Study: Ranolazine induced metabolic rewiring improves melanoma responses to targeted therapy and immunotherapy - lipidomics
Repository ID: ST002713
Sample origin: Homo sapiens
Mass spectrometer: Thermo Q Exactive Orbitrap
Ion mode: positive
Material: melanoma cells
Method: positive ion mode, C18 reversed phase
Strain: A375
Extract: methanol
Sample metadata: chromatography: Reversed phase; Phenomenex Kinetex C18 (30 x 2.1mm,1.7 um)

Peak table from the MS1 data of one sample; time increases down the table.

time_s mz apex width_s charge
75 416.3010 1.9e4 29 -
75 277.1436 1.7e4 9 -
76 430.2803 1.5e4 8 -
77 327.2535 1.4e5 39 1
77 452.2781 4.3e4 16 1
77 544.3410 3.9e4 5 -
79 230.2482 1.1e5 99 -
79 678.4800 5.0e4 7 -
80 313.1439 1.2e5 51 1
80 288.2537 8.0e4 106 -
80 390.2678 7.0e4 5 -
80 634.4537 3.6e4 8 -
80 488.3236 3.2e4 43 -
80 251.1858 2.6e4 77 -
80 134.1179 2.0e4 17 -
81 502.2939 2.4e5 8 -
81 526.2939 1.4e5 7 1
81 318.3009 1.1e5 8 -
81 520.3410 6.8e4 10 -
81 590.4273 3.9e4 8 -
81 478.2943 3.6e4 8 -
81 444.2971 2.7e4 25 -
81 299.0623 2.4e4 13 -
81 221.1905 1.9e4 16 -
82 466.3302 1.8e5 7 -
82 332.3317 1.6e5 16 1
82 502.3745 3.4e4 13 -
82 253.2530 3.3e4 18 -
82 546.4012 3.1e4 12 -
82 247.2425 3.0e4 18 -
82 577.3706 2.2e4 9 -
82 249.1490 1.9e4 51 -
82 300.2621 1.7e4 16 -
84 390.3220 2.8e5 8 1
84 395.2775 2.5e5 8 1
84 431.3487 2.4e5 10 1
84 357.3007 2.1e5 16 1
84 339.2900 1.5e5 20 1
84 265.2530 9.5e4 17 -
84 281.2478 8.8e4 83 -
84 411.2511 5.1e4 10 -
84 397.2940 5.0e4 17 -
84 267.1721 4.3e4 53 -
84 298.3474 4.2e4 31 -
84 508.3412 3.1e4 9 -
84 145.0974 3.0e4 81 -
84 375.3114 2.9e4 9 -
84 458.3480 2.5e4 10 -
84 217.1955 2.2e4 29 -
84 419.3156 2.1e4 16 -
84 200.1285 2.0e4 59 -
84 242.1391 1.7e4 10 -
85 400.3426 3.1e5 5 1
85 235.2063 3.8e4 60 -
85 192.0739 2.4e4 78 -
85 211.0971 2.1e4 21 -
85 315.1923 2.0e4 12 -
85 132.1345 2.0e4 10 -
85 164.1073 1.9e4 51 -
85 310.2017 1.9e4 13 -
86 528.3093 1.3e5 8 1
86 322.2723 6.4e4 5 -
86 403.2330 4.1e4 12 -
86 644.4954 4.0e4 9 -
86 245.2268 2.5e4 26 -
86 236.1650 2.2e4 17 -
86 225.2217 2.0e4 18 -
86 283.2272 2.0e4 61 -
86 262.1654 1.9e4 56 -
88 599.3161 1.0e5 7 1
88 600.4685 5.2e4 13 -
88 159.0331 2.7e4 81 -
88 223.2060 1.9e4 20 -
89 512.4165 8.8e4 13 -
89 556.4421 7.3e4 17 -
89 399.3590 6.6e4 7 -
89 366.2644 2.3e4 44 -
89 686.2054 1.9e4 12 -
90 526.3152 2.3e5 5 1
90 315.1746 1.7e5 5 1
90 408.3243 1.2e5 4 -
90 426.3581 9.3e4 5 -
90 468.3907 8.6e4 17 -
90 601.3364 7.4e4 4 -
90 518.3218 6.8e4 5 -
90 448.2551 2.2e4 34 -
90 342.3093 2.2e4 14 -
90 321.2794 2.0e4 16 -
92 302.3059 2.3e5 7 -
92 557.3236 1.4e5 5 -
92 263.2373 6.0e4 66 -
92 203.1132 5.7e4 102 -
92 575.3335 5.0e4 5 -
92 150.0916 2.1e4 61 -
93 402.3586 1.7e5 8 -
93 313.2378 1.0e5 14 -
93 424.3641 6.7e4 17 -
93 144.1022 2.2e4 65 -
93 397.3327 2.1e4 27 -
94 326.3787 2.8e5 7 1
